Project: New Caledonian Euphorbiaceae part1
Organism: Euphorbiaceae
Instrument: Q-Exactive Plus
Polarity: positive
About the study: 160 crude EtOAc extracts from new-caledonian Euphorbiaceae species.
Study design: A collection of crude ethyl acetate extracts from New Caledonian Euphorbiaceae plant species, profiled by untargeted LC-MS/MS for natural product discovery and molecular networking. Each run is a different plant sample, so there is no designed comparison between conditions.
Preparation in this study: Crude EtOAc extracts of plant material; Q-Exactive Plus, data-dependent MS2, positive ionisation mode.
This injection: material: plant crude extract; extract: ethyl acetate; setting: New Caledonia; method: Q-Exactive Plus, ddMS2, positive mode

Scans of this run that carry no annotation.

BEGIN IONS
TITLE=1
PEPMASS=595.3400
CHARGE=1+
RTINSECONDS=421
245.048 136
245.084 71
261.079 163
262.087 276
263.094 90
280.098 258
281.106 133
294.077 409
432.198 108
436.227 69
447.220 140
449.237 735
450.242 193
451.253 248
463.251 97
465.269 348
467.284 999
468.286 129
END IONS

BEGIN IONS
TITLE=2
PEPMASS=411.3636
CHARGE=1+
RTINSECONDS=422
81.071 448
93.071 227
95.086 999
107.086 669
109.102 504
119.086 234
121.102 638
123.117 226
133.102 243
135.117 348
147.117 206
149.133 502
161.133 269
163.149 853
175.149 293
177.164 244
189.164 463
203.180 307
END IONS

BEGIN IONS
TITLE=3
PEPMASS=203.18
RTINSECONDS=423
55.055 53
69.071 84
81.071 128
91.055 56
93.071 66
95.086 415
105.071 253
107.086 194
109.102 285
119.086 524
121.102 145
133.102 775
145.101 63
147.117 642
159.117 51
161.133 302
175.149 95
203.180 999
END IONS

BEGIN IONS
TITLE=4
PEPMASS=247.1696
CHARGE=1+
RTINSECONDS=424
81.070 79
93.070 85
95.086 146
105.070 99
107.086 165
119.086 230
121.101 109
131.086 111
133.101 337
145.101 221
147.117 96
159.117 266
161.133 80
173.132 124
177.091 196
201.164 999
202.167 78
229.158 67
END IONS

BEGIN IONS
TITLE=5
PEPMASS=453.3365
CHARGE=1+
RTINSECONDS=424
81.070 735
95.086 999
107.086 928
109.101 848
119.086 909
121.101 906
133.101 789
135.117 682
145.101 641
147.117 571
149.133 528
159.117 714
161.133 495
175.148 885
177.164 500
187.148 630
189.164 736
201.164 963
END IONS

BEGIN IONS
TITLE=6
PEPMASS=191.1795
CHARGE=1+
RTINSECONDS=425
55.055 69
57.070 42
67.055 32
69.071 263
79.055 38
81.070 128
83.086 162
93.070 212
95.086 722
97.102 114
107.086 439
109.101 356
121.101 804
123.117 64
135.117 656
136.120 42
149.132 147
191.180 999
END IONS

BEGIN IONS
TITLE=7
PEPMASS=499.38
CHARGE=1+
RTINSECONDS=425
81.070 272
93.070 226
95.086 683
105.070 223
107.086 340
109.101 397
119.086 502
121.101 418
133.101 350
135.117 407
147.117 345
161.132 363
173.132 234
175.148 455
189.164 500
201.164 217
203.180 356
499.377 999
END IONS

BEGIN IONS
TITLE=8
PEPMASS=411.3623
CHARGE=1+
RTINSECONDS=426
81.070 380
93.070 234
95.086 999
107.086 570
109.102 457
119.086 270
121.101 581
123.117 214
133.101 220
135.117 372
147.117 216
149.133 442
161.133 274
163.148 724
175.148 239
177.164 233
189.164 373
203.179 229
END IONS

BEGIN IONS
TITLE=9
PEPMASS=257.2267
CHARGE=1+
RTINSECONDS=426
81.070 290
95.086 450
97.102 278
105.070 841
107.086 253
109.102 540
111.117 702
119.086 404
121.101 275
123.117 246
133.101 372
135.117 393
147.117 505
149.133 359
161.133 625
175.148 412
201.164 239
257.227 999
END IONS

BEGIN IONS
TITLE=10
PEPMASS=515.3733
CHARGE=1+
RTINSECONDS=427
63.979 864
95.086 729
119.086 596
121.101 519
133.101 544
135.117 451
147.117 464
161.133 432
163.149 382
175.148 432
187.148 432
189.164 999
191.179 918
201.164 633
203.179 445
205.159 410
415.283 409
469.368 547
END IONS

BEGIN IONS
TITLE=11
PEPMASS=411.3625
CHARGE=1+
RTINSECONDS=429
69.070 221
81.070 457
93.070 258
95.086 999
107.086 544
109.101 551
119.086 286
121.101 489
123.117 253
133.101 283
135.117 374
149.132 406
161.132 256
163.148 585
175.148 275
177.163 240
189.164 383
203.179 319
END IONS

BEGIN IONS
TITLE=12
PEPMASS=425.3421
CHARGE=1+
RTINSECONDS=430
81.070 647
95.086 908
107.086 263
109.101 431
121.101 308
123.117 260
133.101 239
135.117 375
137.133 999
161.132 205
189.164 263
229.195 536
241.195 350
243.211 425
255.211 233
287.201 235
379.336 251
425.342 284
END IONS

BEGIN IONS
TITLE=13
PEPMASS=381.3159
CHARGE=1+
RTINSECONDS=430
81.070 745
95.086 696
105.070 399
107.086 540
109.102 627
119.086 484
121.101 480
133.101 591
135.117 448
147.117 519
149.133 484
159.117 375
161.133 999
175.148 954
189.164 370
201.164 478
203.180 464
381.315 566
END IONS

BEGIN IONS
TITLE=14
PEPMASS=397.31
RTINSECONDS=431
81.070 139
95.086 206
98.097 77
105.070 113
107.086 128
109.101 173
119.086 123
121.101 210
123.117 88
133.101 165
135.117 169
147.117 468
149.133 115
161.133 999
163.148 85
189.164 89
191.179 194
203.179 88
END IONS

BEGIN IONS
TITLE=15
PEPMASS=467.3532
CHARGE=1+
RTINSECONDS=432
95.086 503
107.086 231
109.102 314
119.086 271
121.101 320
135.117 384
147.117 203
161.133 232
175.148 200
187.148 200
189.164 352
191.180 286
203.143 317
203.180 224
205.159 237
217.159 999
407.332 205
467.357 334
END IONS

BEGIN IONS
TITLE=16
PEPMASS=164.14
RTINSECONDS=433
71.930 17
72.938 220
89.039 17
89.940 15
90.948 97
99.949 22
107.086 30
113.964 849
115.943 21
117.034 19
131.974 195
133.954 20
135.044 52
136.048 27
145.029 29
146.032 14
154.990 21
164.144 999
END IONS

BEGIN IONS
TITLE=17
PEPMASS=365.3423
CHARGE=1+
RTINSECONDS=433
55.055 384
57.071 488
63.922 94
67.055 263
69.071 999
71.086 414
81.071 553
83.086 727
85.102 162
93.070 103
95.086 570
97.102 736
107.086 134
109.102 279
111.117 220
121.101 151
123.117 147
135.117 119
END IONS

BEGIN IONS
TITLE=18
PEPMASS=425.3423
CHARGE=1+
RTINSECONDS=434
69.071 521
81.071 583
93.070 296
95.086 999
107.086 591
109.102 715
119.086 549
121.102 571
123.117 353
133.101 327
135.117 413
137.133 359
147.117 342
149.133 317
161.133 365
187.148 370
189.164 342
425.344 338
END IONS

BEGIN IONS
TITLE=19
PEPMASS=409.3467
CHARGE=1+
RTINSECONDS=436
81.070 440
95.086 999
99.081 611
107.086 471
109.102 566
119.086 352
121.101 521
123.117 263
133.101 368
135.117 405
147.117 350
149.133 296
161.133 283
173.133 310
175.148 292
177.164 265
187.148 347
189.164 319
END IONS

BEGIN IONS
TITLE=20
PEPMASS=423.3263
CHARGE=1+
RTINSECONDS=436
81.070 120
95.086 256
107.086 147
109.101 190
119.086 133
121.101 165
123.117 101
133.101 114
135.117 150
147.117 101
149.132 102
159.117 112
173.132 105
189.164 101
191.180 108
203.143 219
205.159 233
423.326 999
END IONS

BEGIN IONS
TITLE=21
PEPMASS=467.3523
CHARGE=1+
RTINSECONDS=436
81.070 288
95.086 606
105.070 602
107.086 386
109.101 360
119.086 571
121.101 450
133.101 391
135.117 475
147.117 426
149.132 364
161.132 194
175.148 377
187.148 224
189.164 913
191.179 999
209.190 268
277.180 463
END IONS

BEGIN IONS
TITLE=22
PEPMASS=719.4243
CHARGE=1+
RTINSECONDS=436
63.978 24
63.981 11
94.027 11
163.048 12
301.178 9
370.199 78
441.236 186
442.239 20
719.424 999
END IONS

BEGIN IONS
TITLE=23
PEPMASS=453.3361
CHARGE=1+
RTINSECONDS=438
63.947 389
95.086 520
105.070 338
107.086 368
109.102 422
119.086 573
121.101 435
133.102 324
135.117 413
147.117 371
175.148 999
177.164 331
189.164 935
191.180 449
203.144 347
217.159 502
219.174 597
407.330 379
END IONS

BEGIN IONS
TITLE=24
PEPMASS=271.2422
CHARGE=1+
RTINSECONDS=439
69.071 413
81.070 528
93.070 312
95.086 553
105.070 714
107.086 402
109.102 437
119.086 403
121.101 395
123.117 392
133.101 366
135.117 470
147.117 376
161.133 389
175.148 337
187.148 534
215.179 513
271.242 999
END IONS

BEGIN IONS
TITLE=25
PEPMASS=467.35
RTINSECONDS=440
63.884 359
81.070 483
95.086 635
105.070 457
107.086 439
109.101 474
119.086 449
121.101 414
133.101 388
135.117 456
147.117 394
149.133 328
175.148 390
177.164 297
189.164 975
191.180 859
277.180 305
467.353 999
END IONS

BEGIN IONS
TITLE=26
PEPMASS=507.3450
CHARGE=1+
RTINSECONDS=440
64.279 22
447.324 134
448.326 20
507.345 999
END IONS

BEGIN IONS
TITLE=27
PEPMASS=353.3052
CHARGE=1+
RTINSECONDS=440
55.055 333
57.071 724
67.055 582
69.071 813
71.086 527
81.070 861
83.086 619
85.102 265
93.070 338
95.086 999
97.065 210
97.102 527
107.086 330
109.101 458
121.101 499
123.117 155
135.117 377
149.133 223
END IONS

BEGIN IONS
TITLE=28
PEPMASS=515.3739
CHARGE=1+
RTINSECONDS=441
95.086 315
107.086 258
119.086 326
133.101 214
135.117 314
147.117 387
149.132 235
163.149 184
175.148 206
187.148 239
189.164 977
201.164 756
203.180 392
205.159 300
255.211 260
373.274 352
399.290 215
469.368 999
END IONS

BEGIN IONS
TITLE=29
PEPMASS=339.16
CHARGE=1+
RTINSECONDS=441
132.996 171
144.996 135
159.011 214
167.016 163
169.032 169
171.011 230
172.990 320
173.027 152
176.985 533
181.032 145
185.027 150
187.006 436
189.006 179
191.001 999
201.022 210
205.017 211
213.022 145
227.038 192
END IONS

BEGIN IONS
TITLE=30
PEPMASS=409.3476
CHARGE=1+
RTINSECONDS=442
81.071 417
95.086 993
107.086 547
109.102 640
119.086 390
121.102 527
133.101 396
135.081 566
135.117 373
147.117 368
149.133 470
163.148 506
175.148 452
177.164 385
187.148 410
189.164 450
203.180 999
205.159 344
END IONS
